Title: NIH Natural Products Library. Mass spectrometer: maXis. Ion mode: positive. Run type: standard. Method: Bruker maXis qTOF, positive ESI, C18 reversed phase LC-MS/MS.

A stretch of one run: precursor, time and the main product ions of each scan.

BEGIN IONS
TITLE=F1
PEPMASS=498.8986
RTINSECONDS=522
108.0862 51
109.0609 42
143.0800 50
158.9639 83
181.0533 59
184.8981 59
197.9818 59
226.9542 100
247.0821 45
271.3256 42
285.1820 41
287.1516 42
307.1889 42
307.8032 41
322.9509 41
335.9735 40
345.1482 50
371.1711 41
374.2565 45
429.2065 55
429.4869 50
444.1787 45
451.3339 72
479.2401 60
496.3165 49
496.3653 62
496.5737 65
497.2726 65
END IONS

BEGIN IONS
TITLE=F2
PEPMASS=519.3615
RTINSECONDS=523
149.0129 22
158.9645 22
181.9563 16
212.1960 27
221.1574 16
226.9456 17
240.9658 22
243.9347 18
245.1118 23
255.7307 19
270.0116 17
270.3158 22
303.0369 18
331.1307 16
354.7525 16
355.0225 23
360.9307 18
385.1801 19
387.8643 17
407.2411 18
437.2414 21
441.0033 29
466.4716 20
477.3494 21
505.8084 16
516.3458 23
517.3688 100
519.3688 70
END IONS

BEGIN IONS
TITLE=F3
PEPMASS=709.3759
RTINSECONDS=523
129.9858 60
137.0195 42
158.9606 54
180.0899 39
197.9755 46
216.9158 47
239.1003 39
243.9459 40
265.2028 49
265.8709 41
287.0730 47
311.2896 39
320.8596 40
340.0449 43
372.1696 38
381.0313 53
450.4490 38
505.8442 38
521.2371 41
592.8051 42
618.6471 42
639.8848 38
706.4703 40
707.3618 69
707.4532 100
707.5046 46
707.6287 62
709.3678 61
END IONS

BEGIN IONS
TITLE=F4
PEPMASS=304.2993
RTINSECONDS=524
105.0326 14
111.1130 37
160.1360 23
208.1133 34
212.2013 30
212.2382 100
213.2376 21
214.0667 8
235.1280 21
245.1106 35
246.0806 31
249.1121 26
257.1198 28
259.1310 34
265.2184 21
275.1600 43
286.1660 15
287.1365 34
289.1721 29
304.2949 65
END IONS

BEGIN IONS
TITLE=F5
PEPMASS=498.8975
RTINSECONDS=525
128.1425 9
129.9921 30
155.0715 34
158.9648 100
159.0925 40
184.8867 55
190.0388 34
213.0023 32
225.1199 27
226.9429 70
230.9167 31
268.0067 28
296.1569 46
341.2012 24
353.1155 25
373.1924 33
393.1967 37
410.2652 45
427.2395 22
441.3995 30
448.7094 33
452.2324 20
455.3188 23
456.2955 34
495.5381 34
496.4068 38
496.8237 26
497.2674 21
END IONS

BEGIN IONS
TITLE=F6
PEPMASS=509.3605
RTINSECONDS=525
122.1010 30
142.0575 35
156.0771 37
170.9670 47
172.1192 53
173.0395 45
176.9386 46
184.8840 79
220.2200 50
224.9351 36
233.1214 43
243.9438 31
261.9102 45
299.6853 53
313.2309 41
357.1555 34
371.1655 35
372.1547 36
373.1699 41
373.2468 49
384.2039 36
396.2578 32
439.3536 35
468.3645 41
506.3383 49
507.3229 78
507.4745 31
509.3579 100
END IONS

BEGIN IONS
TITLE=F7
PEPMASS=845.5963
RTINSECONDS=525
158.9672 17
171.0945 15
205.1437 16
215.0758 18
216.9274 32
226.9530 28
233.1002 18
235.0917 15
239.1617 14
242.9625 15
243.9500 16
247.8105 16
288.0144 17
306.1455 14
316.2250 17
333.9650 18
443.1330 14
509.2381 16
511.9184 18
562.3436 15
600.7979 17
629.4648 16
764.1758 15
768.8539 14
841.5185 15
843.6024 37
844.0914 34
845.5979 100
END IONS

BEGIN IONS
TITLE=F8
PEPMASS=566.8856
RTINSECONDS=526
156.9486 35
158.9650 100
172.1322 34
226.9510 55
240.9537 36
242.1907 52
253.8815 54
254.9927 37
282.2762 33
282.2976 49
283.2515 52
287.1234 43
295.0996 36
310.3105 46
311.2895 24
351.0434 41
356.1782 29
467.3012 44
472.3918 48
485.3397 37
511.2386 55
549.0989 41
563.3711 68
563.4083 38
563.4218 58
564.3708 63
564.6491 37
565.3209 47
END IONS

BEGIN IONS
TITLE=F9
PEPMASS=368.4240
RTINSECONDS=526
97.0597 15
109.9810 13
132.9888 11
136.1100 14
175.0271 8
200.2051 17
221.9363 11
240.0921 12
268.2809 12
284.2968 11
284.3344 15
285.2614 4
285.2850 11
296.1984 11
321.1565 15
324.3244 13
325.1816 15
325.3344 12
326.3455 13
329.1198 9
330.3088 4
339.1790 8
364.0490 14
366.3044 8
368.4238 100
END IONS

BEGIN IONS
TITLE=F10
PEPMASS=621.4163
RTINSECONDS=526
129.9868 13
158.9617 16
159.0751 14
166.9366 12
183.0613 12
189.0800 16
193.0386 14
240.9595 12
242.9567 15
243.9811 16
252.8678 14
268.9822 12
285.0699 12
286.8503 15
362.9410 14
365.1739 15
369.2854 13
371.1542 15
399.1990 18
447.2567 12
467.4045 12
577.3322 15
601.4127 13
613.2035 14
619.4086 16
619.4169 21
619.4542 23
621.4203 100
END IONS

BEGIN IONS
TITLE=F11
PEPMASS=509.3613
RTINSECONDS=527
107.9721 24
109.0835 27
123.0422 27
125.0972 31
160.0786 24
184.1026 26
207.9989 34
231.7807 25
254.2850 26
280.1754 27
358.8282 25
371.1649 27
371.1971 24
372.1756 27
381.3310 27
391.1879 25
398.2103 24
398.3016 25
421.2396 31
469.3394 33
471.0982 24
471.1910 29
479.2347 24
505.5271 24
506.4673 30
507.3202 40
507.3590 27
509.3633 100
END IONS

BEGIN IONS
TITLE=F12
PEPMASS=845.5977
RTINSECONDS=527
112.9101 14
156.9838 11
175.9582 15
207.0957 14
212.8143 13
218.9228 10
226.9547 20
243.0623 14
243.9453 11
261.0739 11
262.0782 11
268.9697 10
279.0827 18
284.1538 10
307.9212 12
311.9155 12
330.8523 12
427.8707 11
437.8582 10
493.1149 11
504.2258 11
509.3565 11
615.3307 11
662.9158 11
671.4752 10
748.5396 11
785.6678 12
845.6076 100
END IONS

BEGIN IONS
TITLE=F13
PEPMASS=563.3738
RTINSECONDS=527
104.0724 21
129.9858 16
158.9625 43
184.8892 16
200.0028 15
226.9530 40
246.9846 20
255.0123 16
281.2892 21
282.2815 18
298.3609 18
310.3287 16
333.0715 17
343.1721 22
371.1856 21
388.4177 20
402.1678 15
427.2205 18
441.0081 15
462.1493 15
491.3265 20
515.3159 15
547.4550 20
560.3767 30
560.5386 17
561.3852 24
561.3964 69
563.3746 100
END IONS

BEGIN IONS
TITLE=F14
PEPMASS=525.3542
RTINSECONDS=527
106.9509 40
129.9903 48
156.1396 56
161.0218 38
238.9129 40
270.3160 37
272.3192 34
280.3487 39
281.0556 53
283.2588 64
298.3458 44
333.1841 40
339.3850 44
358.1612 48
358.2177 34
365.2323 36
374.6716 41
388.1588 49
389.1672 40
390.1258 36
415.2685 38
450.2004 41
507.2873 37
522.5960 61
523.2697 42
523.3619 76
523.6078 53
525.3553 100
END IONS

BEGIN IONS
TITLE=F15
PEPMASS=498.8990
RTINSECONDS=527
116.0553 73
122.0991 95
137.1223 96
168.9358 71
172.1143 69
187.0633 76
189.0119 87
201.0738 100
224.9654 58
226.9585 75
227.0329 69
230.2500 62
236.7674 58
252.8746 58
262.1813 71
265.9589 71
268.1021 93
269.3060 73
271.9712 84
279.1171 82
284.2746 93
285.0234 62
329.1277 80
345.2288 75
362.1611 75
416.2911 71
429.3004 73
475.0005 95
END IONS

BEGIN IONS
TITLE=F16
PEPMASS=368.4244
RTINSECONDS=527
107.1300 14
149.0933 16
204.0850 13
212.1325 12
255.2189 10
279.2035 13
281.2091 11
284.2924 18
285.2889 8
311.1813 21
315.6561 16
321.1251 3
324.3311 19
324.3457 16
324.3587 25
340.1151 13
348.1749 20
365.9471 6
366.2137 13
368.4291 100
END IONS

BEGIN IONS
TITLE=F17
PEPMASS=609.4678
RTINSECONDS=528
110.0292 8
202.9861 8
209.0823 10
221.0984 7
226.9517 8
252.8741 8
267.0049 8
282.2811 7
283.2619 7
284.2633 8
287.0868 7
301.2072 7
303.0060 10
310.3156 7
315.8894 11
353.2176 7
354.3444 10
355.0865 7
355.2291 7
392.8388 7
455.3202 9
539.2757 7
590.3030 7
606.8823 10
607.3228 7
607.4014 12
607.5701 8
609.4719 100
END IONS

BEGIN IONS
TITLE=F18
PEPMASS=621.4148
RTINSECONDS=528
111.0399 20
132.0657 16
148.9353 18
158.9664 22
177.0952 22
184.8837 14
200.9585 14
227.1918 18
240.9753 15
242.9639 19
250.8908 15
287.1947 18
309.3267 17
310.9389 17
311.2934 17
340.3619 16
385.1843 14
427.3396 17
458.0252 14
518.8411 15
553.3999 15
561.4811 14
562.3445 27
577.3472 15
608.4872 17
617.5837 19
619.4270 16
621.4160 100
END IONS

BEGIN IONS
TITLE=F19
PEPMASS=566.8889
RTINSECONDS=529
133.9110 29
158.9648 63
159.9728 31
184.8891 32
199.0890 28
226.9527 100
230.2076 35
244.1681 33
253.8883 42
282.2947 35
295.1448 39
310.1919 33
311.2865 35
312.3443 43
362.9454 34
366.1145 34
370.2083 28
399.2791 34
474.8051 39
500.3761 30
513.2574 28
525.2894 31
563.3712 92
564.2670 29
564.3829 95
564.6311 30
565.3014 31
565.3699 94
END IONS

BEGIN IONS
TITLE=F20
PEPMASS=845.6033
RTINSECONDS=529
119.0851 23
184.1700 21
186.1253 21
194.1134 23
196.0871 23
207.1042 21
218.9179 25
226.9521 44
233.0876 25
247.0939 22
279.0836 36
280.9988 23
297.0923 39
298.9593 23
362.9150 26
429.3332 21
431.2158 27
436.9547 24
467.1256 24
489.8716 22
507.2826 27
621.3501 21
673.4441 36
732.9715 22
785.5636 26
785.6208 31
843.5990 42
845.6100 100
END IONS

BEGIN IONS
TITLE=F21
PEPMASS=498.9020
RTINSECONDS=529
158.9659 100
176.8992 38
196.1345 54
199.1395 45
218.1107 56
220.1406 49
224.1481 64
226.9530 42
227.0358 37
234.0922 50
266.1535 39
283.1414 33
288.7753 49
291.1341 62
295.0764 42
302.1267 33
336.8049 32
343.1903 29
343.2715 39
345.2138 90
367.1930 43
413.2752 38
435.2050 36
496.3329 57
496.8208 55
497.1891 45
497.3000 45
497.3738 32
END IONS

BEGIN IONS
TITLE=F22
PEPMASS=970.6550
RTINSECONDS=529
158.9701 16
162.0132 14
186.1334 14
226.9538 29
281.1642 14
294.9329 14
297.2892 15
298.9042 16
305.8675 15
308.1747 16
333.1004 17
343.1387 14
344.1990 19
349.0109 15
351.1372 16
354.8428 14
361.2411 17
362.9249 15
427.2614 14
430.9166 29
431.3191 18
503.4169 16
626.3543 16
711.4865 17
798.4494 15
910.6255 19
912.6426 24
970.6652 100
END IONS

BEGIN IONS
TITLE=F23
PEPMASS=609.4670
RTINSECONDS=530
101.0789 11
109.0791 13
147.0659 13
155.0321 12
191.0859 11
202.0681 10
208.8260 12
255.2314 22
264.9499 10
282.2771 11
284.2708 9
285.0061 20
315.1572 12
331.9133 10
355.0748 10
381.2526 11
395.8500 14
453.2283 11
467.8781 10
477.2579 11
530.2313 11
542.1165 11
576.4197 10
576.8738 10
606.3898 19
606.8870 15
607.4728 10
609.4704 100
END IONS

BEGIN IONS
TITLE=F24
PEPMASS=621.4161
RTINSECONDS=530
101.0569 15
129.9851 14
158.9662 13
167.0318 17
174.9376 15
177.2088 15
199.2095 16
216.9368 13
221.0803 12
283.2650 16
287.1707 16
309.3402 12
310.3317 16
311.2948 12
313.3260 12
332.2977 15
340.3551 13
371.0776 17
399.3701 12
407.7904 15
472.2232 12
565.3778 12
617.8748 15
618.5228 13
618.8943 12
619.3914 24
619.4285 41
621.4199 100
END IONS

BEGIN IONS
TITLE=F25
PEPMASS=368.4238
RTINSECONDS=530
107.9678 28
117.1081 19
119.0589 24
129.9878 32
258.1872 23
281.2420 23
284.3071 17
286.3046 8
296.0170 13
326.9535 23
365.2273 20
365.7790 21
366.1788 17
366.2778 19
368.4282 100
END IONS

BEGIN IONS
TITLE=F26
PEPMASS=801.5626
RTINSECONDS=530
131.0109 19
184.8997 17
188.0306 15
210.1194 16
213.1799 14
217.1169 17
226.9578 36
228.9558 12
243.9449 16
255.9312 15
256.9680 12
265.9649 16
282.9569 14
301.2206 13
359.0462 15
362.9175 12
367.6694 14
369.8862 15
381.8941 15
465.1827 12
476.8623 14
508.2955 14
601.4031 13
634.3334 12
718.4250 12
797.5151 15
799.5341 15
801.5737 100
END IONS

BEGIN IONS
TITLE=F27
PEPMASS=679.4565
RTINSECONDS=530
135.0001 18
146.0034 23
156.9511 18
200.9577 17
216.9333 17
226.1547 16
226.9557 26
228.9558 18
267.9746 16
275.1176 19
283.2650 20
287.1336 20
311.2982 24
315.0936 17
320.8713 18
324.3604 16
340.1475 17
343.2120 17
441.6596 20
448.4615 17
495.2632 40
497.2772 19
551.3257 19
663.4323 16
676.9882 16
677.4742 27
677.5734 19
679.4608 100
END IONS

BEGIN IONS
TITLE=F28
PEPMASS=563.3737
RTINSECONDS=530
96.1286 18
129.1156 15
129.9841 14
158.9668 18
180.1192 12
209.1195 12
226.9541 35
273.9041 13
281.2957 13
282.2812 13
283.2894 14
298.8075 11
310.3036 13
331.1523 16
345.2319 14
418.2174 11
419.3090 11
429.2955 16
439.3538 16
447.4505 13
468.2010 12
469.2351 15
495.3174 12
503.3895 13
532.3599 15
560.4069 14
561.4019 19
563.3761 100
END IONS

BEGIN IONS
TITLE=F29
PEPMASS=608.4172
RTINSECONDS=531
107.9722 5
129.9939 6
135.1392 4
158.9601 4
200.9639 5
235.1411 5
256.2375 4
266.9922 5
282.2295 6
282.2849 6
283.2890 8
285.0168 8
292.1608 5
307.1151 5
310.3130 4
316.0594 4
339.3338 4
355.0644 5
372.9863 5
407.7953 5
417.3844 5
435.3091 6
565.2756 7
603.2313 5
605.4203 16
606.4100 6
606.4498 5
608.4190 100
END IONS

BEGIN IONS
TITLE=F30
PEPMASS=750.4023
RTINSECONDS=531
107.9743 8
128.9803 8
164.1489 8
226.9578 10
243.9383 13
357.9467 7
362.9433 8
387.2133 8
432.0804 7
488.7802 8
511.5414 7
525.2224 7
620.5753 7
633.3777 7
637.2787 7
653.3498 7
654.3173 7
679.4518 7
685.4400 9
693.3455 27
694.3502 16
695.3441 15
709.3814 100
710.3872 75
711.3789 77
712.3906 17
713.3950 7
748.5874 8
END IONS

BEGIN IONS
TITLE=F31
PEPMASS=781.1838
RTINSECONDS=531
106.0656 16
122.0985 36
158.9643 34
165.9587 15
190.0889 16
201.0485 14
240.9693 15
281.0491 15
285.0101 15
286.0190 15
290.1436 18
301.2178 14
319.9244 14
339.2495 15
357.0686 15
430.9126 16
445.1852 17
447.8726 14
470.3922 17
508.1485 17
596.3683 15
608.3895 16
614.9065 14
746.0100 18
778.5752 25
779.1325 17
779.2058 14
781.1838 100
END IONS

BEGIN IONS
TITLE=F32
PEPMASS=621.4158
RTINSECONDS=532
128.9622 11
135.0444 13
191.0313 9
199.0892 9
226.9610 9
233.9706 11
236.1768 11
240.9570 9
265.9655 9
281.9473 9
284.2244 11
287.1477 9
310.3008 9
311.2987 10
324.1675 8
334.2059 9
371.1474 9
393.2219 9
417.4454 11
451.3288 8
453.3183 9
512.4106 8
577.3320 14
618.4272 11
619.3236 20
619.4282 28
619.5256 17
621.4204 100
END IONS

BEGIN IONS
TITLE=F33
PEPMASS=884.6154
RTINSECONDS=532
151.0365 20
184.8920 29
218.9229 29
226.9568 31
228.8509 27
254.1486 20
255.1777 21
282.1583 20
302.1768 21
320.8685 20
328.1687 23
356.1653 21
374.1606 27
374.3405 22
379.9833 22
400.2465 23
411.7961 22
475.1004 21
497.8510 21
501.3341 20
608.4042 31
691.8547 20
712.4732 58
772.5031 20
824.5952 28
825.6014 28
881.6054 31
884.6181 100
END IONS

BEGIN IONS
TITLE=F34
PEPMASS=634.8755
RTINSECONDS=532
158.9648 64
159.0604 25
160.8375 24
166.1767 28
215.1230 30
226.0654 22
226.9533 100
241.9776 21
292.7020 36
303.2142 32
309.2814 26
311.3030 22
311.3266 26
325.2793 30
343.1353 23
364.9352 25
377.3269 29
407.2770 21
474.8835 21
509.3381 25
523.3940 22
564.4046 22
591.3581 36
592.3652 23
631.4242 22
631.5784 23
632.2913 22
632.9120 23
END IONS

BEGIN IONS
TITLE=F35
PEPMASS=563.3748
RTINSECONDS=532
129.9858 16
132.9892 14
146.9986 17
149.9671 15
152.9898 13
158.9649 51
201.1134 15
217.1830 14
226.9546 27
240.0896 13
281.3127 14
282.2849 17
283.2924 14
291.8955 15
293.2777 14
358.8698 14
371.1474 14
379.2276 20
415.2281 16
436.9967 14
439.4757 13
503.3459 14
528.3231 17
559.8934 16
560.3818 26
561.2034 16
561.4083 25
563.3765 100
END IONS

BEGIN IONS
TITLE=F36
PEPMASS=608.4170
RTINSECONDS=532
121.0634 3
158.1507 3
158.9668 5
185.0492 3
200.9539 3
226.9513 4
251.0773 4
255.2247 3
265.9637 3
268.8623 3
285.0272 3
299.0237 3
302.0295 4
311.3091 3
317.0612 3
335.0660 7
336.0681 3
436.4855 3
515.8950 3
551.4258 3
565.2805 6
570.8824 3
577.3632 4
594.9359 3
605.4241 4
606.4266 7
606.7172 3
608.4230 100
END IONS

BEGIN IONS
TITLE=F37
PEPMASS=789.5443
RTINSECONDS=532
158.9656 12
161.1003 16
187.0775 13
189.0969 16
205.0908 15
207.1028 22
215.0760 15
226.9524 21
233.0853 16
234.0808 14
242.9261 16
251.0931 13
261.0746 19
279.0893 32
280.0934 20
297.0995 14
335.1511 15
361.2408 14
375.1500 13
505.2702 17
562.3354 14
617.4011 12
618.4115 18
729.5258 31
730.5355 14
785.5624 14
786.5847 34
789.5524 100
END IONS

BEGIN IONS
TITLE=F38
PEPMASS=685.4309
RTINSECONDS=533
132.0751 9
184.8949 8
225.0463 10
226.9487 7
239.9634 8
243.9481 10
262.1011 9
265.9787 9
284.2549 11
284.2784 8
304.1335 9
312.3308 10
333.0466 7
357.1416 8
402.2642 9
414.9568 8
441.2135 9
448.2353 9
491.2610 8
499.3135 8
586.3069 9
601.8980 7
641.2465 7
642.4264 10
681.9758 7
682.4881 8
683.4392 23
685.4326 100
END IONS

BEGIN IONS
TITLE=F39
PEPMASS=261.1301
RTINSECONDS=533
114.0594 52
184.0515 37
202.0546 44
214.0561 41
218.0816 36
228.8933 25
244.0970 25
245.1189 40
247.1213 47
261.1321 100
END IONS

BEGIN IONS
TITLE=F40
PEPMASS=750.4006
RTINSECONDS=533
145.0627 8
158.9617 13
163.1352 8
185.0356 8
216.9252 9
226.9561 8
243.9454 15
265.9657 8
298.0966 9
333.0747 13
387.2122 10
489.3440 9
510.9299 9
521.2264 9
530.4071 9
531.7326 9
576.4072 11
630.2267 8
655.3240 9
693.3556 27
695.3424 16
696.3547 12
709.3839 100
710.3868 79
711.3840 52
712.3792 27
747.5853 9
748.5637 11
END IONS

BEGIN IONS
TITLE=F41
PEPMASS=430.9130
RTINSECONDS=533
138.9182 21
158.9737 44
161.8818 19
226.9496 21
269.1431 18
283.2692 19
311.2972 100
312.2780 21
312.3167 19
312.9255 11
313.2848 19
330.2882 20
354.1877 3
364.2136 18
384.1622 19
417.2425 15
424.4980 7
428.3325 15
429.3203 66
END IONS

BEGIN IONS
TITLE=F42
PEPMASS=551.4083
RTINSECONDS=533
107.9743 42
158.9652 47
191.0122 42
197.8640 41
199.0950 43
266.1897 42
281.9743 42
283.2658 46
297.1593 51
298.3433 70
299.3488 41
311.3018 44
313.1885 58
345.2366 60
369.1949 43
391.1648 49
392.7686 41
399.7374 53
403.1588 51
423.4898 50
463.2287 57
463.2754 51
497.2876 42
499.0422 43
522.9074 43
549.2920 44
549.3387 54
551.4164 100
END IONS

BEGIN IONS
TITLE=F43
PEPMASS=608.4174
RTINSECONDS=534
132.9940 2
135.0043 2
149.0450 4
171.1526 2
182.9032 2
205.8779 2
214.1146 2
282.2799 3
283.2643 3
301.0492 2
310.3084 2
316.0624 3
317.0615 3
318.0531 2
319.0309 3
326.6742 2
334.0706 3
335.0737 5
355.0811 3
356.0821 4
436.3280 2
446.1903 2
563.4747 2
565.2761 3
605.3950 4
605.4259 3
606.4069 5
608.4234 100
END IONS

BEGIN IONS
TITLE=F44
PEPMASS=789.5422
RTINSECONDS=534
158.9667 17
163.0667 12
177.0914 16
205.0832 16
207.1038 14
215.0683 15
226.9576 27
233.0811 38
243.9403 14
251.0966 18
261.0797 25
279.0885 60
280.0911 35
297.1013 28
353.1602 16
361.2382 15
393.1359 15
393.1613 14
565.2808 17
617.4086 17
675.4539 12
677.4183 17
729.5264 22
785.5392 14
786.0634 19
786.5797 20
787.0678 15
789.5533 100
END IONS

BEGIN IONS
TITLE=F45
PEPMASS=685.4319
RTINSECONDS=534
117.0935 11
135.0007 13
158.9667 13
174.0130 16
183.0217 13
203.1767 12
205.1132 12
226.9589 14
261.2868 13
284.2552 11
285.3367 11
310.8381 15
311.2885 11
341.3577 13
343.1243 12
356.2737 11
357.2135 13
362.9250 13
430.9319 11
505.8103 12
539.3974 11
548.3881 13
558.7272 12
577.3543 14
578.3638 11
682.6681 11
683.4153 20
685.4406 100
END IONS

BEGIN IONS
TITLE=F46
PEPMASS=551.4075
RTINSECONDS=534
129.9900 39
156.1325 29
179.1809 38
193.0838 36
282.2253 26
283.2595 75
285.9725 36
293.1761 32
298.3511 57
299.3444 33
299.3677 33
300.3382 31
302.8614 31
313.1756 36
335.2152 28
335.2407 27
344.2467 38
345.2481 37
363.1816 28
369.2082 73
371.2073 36
397.2229 40
443.2816 31
497.2926 28
544.3315 30
547.4377 27
548.2716 27
551.4078 100
END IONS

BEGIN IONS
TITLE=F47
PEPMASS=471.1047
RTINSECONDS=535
97.0658 16
116.0532 48
117.0567 39
129.9876 11
142.1267 18
171.8821 22
172.1148 100
173.1159 15
184.8920 15
189.0148 17
204.0908 24
209.0423 15
222.9729 19
226.9521 16
235.0831 13
255.0347 23
259.1129 20
266.0142 15
283.9661 16
286.0392 20
289.0327 13
299.2143 18
329.1676 24
368.3461 11
418.2591 15
469.3506 12
469.3936 28
471.1117 27
END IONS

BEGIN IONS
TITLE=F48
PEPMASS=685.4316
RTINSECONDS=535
111.1218 10
129.9836 10
133.9941 10
158.9801 11
166.0895 15
170.9700 10
175.9503 11
177.1271 11
193.1193 12
195.1075 15
200.8680 11
213.1048 10
225.0461 11
226.9517 11
283.2657 14
297.2860 11
309.1519 12
311.1814 11
340.3575 11
387.1715 11
486.1305 12
510.3268 10
585.8246 10
586.4077 12
617.4706 10
649.3503 12
682.7708 12
685.4332 100
END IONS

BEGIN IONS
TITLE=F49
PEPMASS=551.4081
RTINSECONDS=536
129.9858 27
140.9570 28
177.1112 31
177.9651 23
224.0381 25
265.9720 25
268.2098 33
270.2869 21
279.9091 22
298.3466 100
299.3505 55
309.2779 25
313.1805 26
324.9887 25
341.0224 27
347.0364 24
348.1937 25
416.3157 30
437.8334 25
465.2481 33
478.2421 27
482.2809 26
485.2796 21
525.2808 24
548.4103 27
548.6061 23
549.3218 44
551.4072 34
END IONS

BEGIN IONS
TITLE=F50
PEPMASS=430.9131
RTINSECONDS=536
98.0192 24
105.1106 19
137.0081 20
158.9642 45
184.8974 20
186.8865 10
193.8862 29
222.1385 23
226.9573 31
227.9546 19
261.1223 18
294.7657 4
311.2970 100
311.7751 9
312.2967 47
353.1655 6
353.2740 4
360.2624 18
369.2328 12
417.1893 22
428.3321 17
429.3186 48
END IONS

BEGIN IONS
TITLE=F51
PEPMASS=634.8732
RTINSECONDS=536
107.9660 42
108.0467 52
133.8835 37
135.0027 39
142.1196 37
156.8143 36
158.9672 100
159.9704 38
184.8866 48
199.2184 46
226.9529 57
242.9879 34
243.9479 37
271.1612 36
282.9474 34
283.2691 39
298.1617 37
310.3256 39
311.2657 48
371.1935 37
409.1509 38
411.1743 41
430.8980 36
567.3068 38
591.3727 36
610.4630 37
631.4372 65
632.4397 85
END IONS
